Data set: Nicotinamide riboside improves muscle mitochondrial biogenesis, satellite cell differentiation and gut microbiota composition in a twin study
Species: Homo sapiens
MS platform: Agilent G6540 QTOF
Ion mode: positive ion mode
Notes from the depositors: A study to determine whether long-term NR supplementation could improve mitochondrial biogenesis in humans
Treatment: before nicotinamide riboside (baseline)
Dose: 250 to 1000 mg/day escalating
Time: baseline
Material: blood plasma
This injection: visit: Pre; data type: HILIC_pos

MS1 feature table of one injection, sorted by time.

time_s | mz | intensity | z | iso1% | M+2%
43 | 126.092 | 2.3e3 | - | - | -
43 | 828.607 | 1.6e3 | - | - | -
43 | 89.060 | 7.4e2 | - | - | -
43 | 581.241 | 2.5e3 | - | - | -
43 | 168.123 | 2.5e3 | - | - | -
43 | 165.071 | 2.2e3 | - | - | -
43 | 196.170 | 1.4e3 | - | - | -
43 | 227.174 | 1.3e3 | - | - | -
44 | 172.133 | 2.5e3 | - | - | -
44 | 1498.090 | 1.3e3 | 1 | 83 | -
44 | 409.371 | 7.7e2 | - | - | -
44 | 182.154 | 6.4e2 | - | - | -
44 | 852.605 | 4.6e2 | - | - | -
45 | 139.125 | 1.6e3 | - | - | -
45 | 390.264 | 1.5e3 | - | - | -
45 | 363.309 | 1.0e3 | - | - | -
45 | 844.525 | 8.9e2 | 1 | 73 | -
45 | 354.264 | 7.9e2 | - | - | -
45 | 846.631 | 6.2e2 | - | - | -
45 | 210.161 | 6.0e2 | - | - | -
45 | 195.184 | 5.8e2 | - | - | -
45 | 123.117 | 2.3e3 | - | - | -
45 | 418.143 | 1.1e3 | - | - | -
45 | 216.069 | 9.2e2 | - | - | -
45 | 170.154 | 8.9e2 | - | - | -
45 | 213.100 | 7.5e2 | - | - | -
45 | 363.119 | 4.9e2 | - | - | -
46 | 796.525 | 2.8e3 | 1 | 55 | -
46 | 424.360 | 2.7e3 | - | - | -
46 | 150.128 | 1.5e3 | - | - | -
46 | 822.541 | 1.2e3 | - | - | -
46 | 824.558 | 1.2e3 | - | - | -
46 | 848.556 | 9.6e2 | - | - | -
46 | 285.297 | 8.6e2 | - | - | -
46 | 846.539 | 8.6e2 | - | - | -
46 | 336.316 | 7.5e2 | - | - | -
46 | 214.092 | 6.5e2 | - | - | -
46 | 650.443 | 2.3e3 | - | - | -
46 | 820.524 | 1.6e3 | 1 | 52 | -
46 | 175.096 | 5.8e2 | - | - | -
46 | 243.136 | 5.8e2 | - | - | -
46 | 649.250 | 5.6e2 | - | - | -
47 | 362.117 | 2.2e3 | - | - | -
47 | 364.249 | 1.3e3 | - | - | -
47 | 332.262 | 1.0e3 | - | - | -
47 | 799.548 | 9.9e2 | - | - | -
47 | 210.135 | 9.7e2 | - | - | -
47 | 516.418 | 7.6e2 | - | - | -
47 | 193.143 | 6.0e2 | - | - | -
47 | 440.374 | 5.4e2 | - | - | -
47 | 223.097 | 5.2e2 | - | - | -
47 | 322.288 | 5.1e2 | - | - | -
47 | 298.099 | 4.9e2 | - | - | -
48 | 386.291 | 1.7e3 | - | - | -
48 | 749.534 | 1.6e3 | - | - | -
48 | 257.176 | 1.5e3 | - | - | -
48 | 753.544 | 1.2e3 | - | - | -
48 | 584.473 | 1.1e3 | - | - | -
48 | 230.175 | 6.8e2 | - | - | -
48 | 541.450 | 6.6e2 | - | - | -
48 | 1533.113 | 5.9e2 | - | - | -
48 | 123.055 | 5.8e2 | - | - | -
48 | 197.128 | 5.5e2 | - | - | -
49 | 716.350 | 1.9e3 | - | - | -
49 | 319.129 | 1.4e3 | - | - | -
49 | 226.182 | 1.3e3 | - | - | -
49 | 266.222 | 1.1e3 | - | - | -
49 | 381.340 | 7.8e2 | - | - | -
49 | 251.184 | 5.1e2 | - | - | -
49 | 1358.827 | 2.1e3 | 1 | 78 | 83
49 | 490.353 | 2.0e3 | 1 | 45 | -
49 | 722.514 | 1.1e3 | - | - | -
49 | 385.351 | 9.1e2 | - | - | -
49 | 340.351 | 6.5e2 | - | - | -
49 | 727.549 | 6.2e2 | - | - | -
49 | 122.054 | 6.2e2 | - | - | -
49 | 1548.104 | 5.1e2 | - | - | -
50 | 515.413 | 1.7e3 | - | - | -
50 | 1382.826 | 1.5e3 | 1 | 86 | 89
50 | 226.179 | 1.4e3 | - | - | -
50 | 466.354 | 1.4e3 | 1 | 48 | -
50 | 207.076 | 1.0e3 | - | - | -
50 | 282.282 | 7.5e2 | - | - | -
50 | 237.232 | 6.7e2 | - | - | -
50 | 1380.812 | 5.9e2 | - | - | -
50 | 214.181 | 5.8e2 | - | - | -
50 | 155.118 | 5.6e2 | - | - | -
50 | 257.223 | 5.0e2 | - | - | -
50 | 1522.083 | 4.9e2 | - | - | -
50 | 144.102 | 4.8e2 | - | - | -
51 | 444.367 | 1.9e3 | 1 | 39 | -
51 | 244.191 | 1.8e3 | - | - | -
51 | 532.440 | 1.5e3 | - | - | -
51 | 332.107 | 9.7e2 | - | - | -
51 | 1406.824 | 8.1e2 | 1 | 88 | 89
51 | 178.160 | 5.6e2 | - | - | -
51 | 458.348 | 5.5e2 | - | - | -
51 | 710.208 | 5.4e2 | - | - | -
51 | 1411.859 | 4.5e2 | - | - | -
51 | 249.133 | 1.3e3 | - | - | -
51 | 143.118 | 1.1e3 | - | - | -
51 | 162.127 | 8.1e2 | - | - | -
51 | 738.506 | 7.6e2 | - | - | -
51 | 384.275 | 7.0e2 | - | - | -
51 | 203.063 | 6.2e2 | - | - | -
51 | 242.221 | 5.9e2 | - | - | -
51 | 802.594 | 4.8e2 | - | - | -
52 | 138.092 | 2.1e3 | - | - | -
52 | 288.290 | 1.6e3 | - | - | -
52 | 439.382 | 1.3e3 | 1 | 45 | -
52 | 603.271 | 9.5e2 | - | - | -
52 | 199.129 | 8.2e2 | - | - | -
52 | 462.320 | 6.6e2 | - | - | -
52 | 538.536 | 5.1e2 | - | - | -
52 | 681.243 | 4.9e2 | - | - | -
52 | 435.235 | 2.6e3 | 1 | 25 | -
52 | 103.955 | 2.5e3 | - | - | -
52 | 716.527 | 1.3e3 | 1 | 66 | -
52 | 333.298 | 7.2e2 | - | - | -
52 | 322.284 | 6.6e2 | - | - | -
52 | 181.170 | 4.3e2 | - | - | -
53 | 284.140 | 2.1e3 | - | - | -
53 | 755.362 | 1.8e3 | - | - | -
53 | 803.605 | 1.6e3 | - | - | -
53 | 440.339 | 1.4e3 | - | - | -
53 | 239.148 | 1.0e3 | - | - | -
53 | 833.648 | 9.4e2 | - | - | -
53 | 166.086 | 9.4e2 | - | - | -
53 | 825.678 | 9.2e2 | - | - | -
53 | 195.147 | 8.4e2 | - | - | -
53 | 102.091 | 8.1e2 | - | - | -
53 | 470.385 | 5.6e2 | - | - | -
54 | 371.326 | 2.3e3 | - | - | -
54 | 805.618 | 2.2e3 | - | - | -
54 | 96.044 | 2.1e3 | - | - | -
54 | 346.223 | 1.5e3 | - | - | -
54 | 105.954 | 1.2e3 | - | - | -
54 | 456.333 | 1.2e3 | - | - | -
54 | 356.245 | 1.0e3 | - | - | -
54 | 287.234 | 9.7e2 | - | - | -
54 | 790.579 | 9.7e2 | - | - | -
54 | 181.134 | 8.7e2 | - | - | -
54 | 157.098 | 7.5e2 | - | - | -
54 | 464.337 | 4.3e2 | - | - | -
54 | 466.247 | 2.3e3 | 2 | 31 | -
54 | 226.182 | 1.5e3 | - | - | -
54 | 773.644 | 1.2e3 | 1 | 63 | -
54 | 827.672 | 1.1e3 | - | - | -
54 | 337.143 | 9.5e2 | - | - | -
54 | 438.318 | 9.1e2 | - | - | -
54 | 148.112 | 6.8e2 | - | - | -
54 | 416.175 | 5.4e2 | - | - | -
54 | 320.170 | 4.4e2 | - | - | -
55 | 358.260 | 2.8e3 | 1 | 27 | -
55 | 663.453 | 2.7e3 | - | - | -
55 | 771.630 | 2.1e3 | 1 | 50 | -
55 | 299.139 | 1.9e3 | - | - | -
55 | 448.306 | 1.7e3 | 1 | 40 | -
55 | 308.295 | 1.5e3 | 1 | 35 | -
55 | 134.081 | 1.5e3 | - | - | -
55 | 779.603 | 1.4e3 | - | - | -
55 | 361.140 | 1.4e3 | - | - | -
55 | 738.354 | 1.3e3 | - | - | -
55 | 169.035 | 1.2e3 | - | - | -
55 | 667.260 | 6.9e2 | - | - | -
55 | 600.257 | 6.5e2 | - | - | -
55 | 347.315 | 4.5e2 | - | - | -
55 | 594.378 | 4.1e2 | - | - | -
56 | 743.600 | 2.2e3 | - | - | -
56 | 753.587 | 1.8e3 | 1 | 55 | -
56 | 745.614 | 1.7e3 | - | - | -
56 | 139.123 | 1.5e3 | - | - | -
56 | 213.124 | 1.5e3 | - | - | -
56 | 665.244 | 1.1e3 | 1 | 38 | -
56 | 321.217 | 1.1e3 | - | - | -
56 | 266.223 | 9.6e2 | - | - | -
56 | 174.055 | 8.3e2 | - | - | -
56 | 391.284 | 8.0e2 | - | - | -
56 | 242.223 | 6.7e2 | - | - | -
56 | 230.174 | 5.9e2 | - | - | -
56 | 228.097 | 5.7e2 | - | - | -
56 | 365.343 | 5.2e2 | - | - | -
56 | 111.091 | 4.7e2 | - | - | -
56 | 380.089 | 2.1e3 | - | - | -
56 | 678.561 | 1.6e3 | - | - | -
56 | 451.165 | 1.3e3 | - | - | -
56 | 229.144 | 1.2e3 | - | - | -
56 | 496.173 | 8.8e2 | - | - | -
56 | 166.122 | 7.8e2 | - | - | -
56 | 142.096 | 6.1e2 | - | - | -
56 | 741.587 | 4.6e2 | - | - | -
57 | 570.457 | 2.5e3 | - | - | -
57 | 751.571 | 1.6e3 | - | - | -
57 | 133.077 | 4.6e2 | - | - | -
57 | 490.228 | 1.4e3 | - | - | -
57 | 453.398 | 1.1e3 | - | - | -
57 | 243.134 | 8.1e2 | - | - | -
57 | 206.082 | 6.3e2 | - | - | -
57 | 364.142 | 6.1e2 | - | - | -
58 | 384.348 | 1.4e3 | - | - | -
